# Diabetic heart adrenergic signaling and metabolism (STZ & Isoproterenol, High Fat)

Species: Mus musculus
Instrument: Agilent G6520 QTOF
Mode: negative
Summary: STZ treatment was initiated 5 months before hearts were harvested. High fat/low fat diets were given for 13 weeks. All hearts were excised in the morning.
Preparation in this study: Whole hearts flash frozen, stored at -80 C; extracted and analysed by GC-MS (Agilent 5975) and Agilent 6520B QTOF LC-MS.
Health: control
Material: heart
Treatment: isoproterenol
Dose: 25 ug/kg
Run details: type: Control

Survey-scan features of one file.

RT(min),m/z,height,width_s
6.01,822.521,3.0e3,41
6.01,862.521,1.0e3,41
6.02,908.551,9.7e2,14
6.02,820.551,8.9e2,7
6.02,616.455,8.7e2,6
6.02,357.168,8.0e2,23
6.02,87.003,7.7e2,57
6.04,759.488,2.0e3,38
6.04,378.075,1.0e3,76
6.04,576.223,8.9e2,41
6.06,906.558,2.7e3,34
6.06,208.060,1.1e3,33
6.06,764.532,9.0e2,12
6.06,734.454,8.9e2,36
6.07,160.090,2.2e3,49
6.07,171.129,8.7e2,17
6.07,640.521,8.3e2,35
6.09,761.520,2.5e3,28
6.09,147.077,2.4e3,56
6.09,262.118,1.6e3,34
6.09,806.521,1.4e3,33
6.11,101.019,2.5e3,53
6.11,1121.986,9.8e2,374
6.11,309.207,8.5e2,22
6.11,1003.606,8.2e2,46
6.12,465.142,1.2e3,36
6.12,518.266,9.8e2,41
6.12,387.149,9.2e2,26
6.12,810.485,8.5e2,24
6.12,727.524,8.2e2,45
6.14,763.538,1.2e3,66
6.14,812.507,7.7e2,13
6.16,343.110,2.4e3,61
6.16,907.545,2.1e3,34
6.16,57.031,1.2e3,24
6.16,381.083,8.0e2,44
6.17,750.482,1.3e3,7
6.17,378.077,9.1e2,9
6.17,391.275,9.0e2,10
6.19,311.210,1.6e3,28
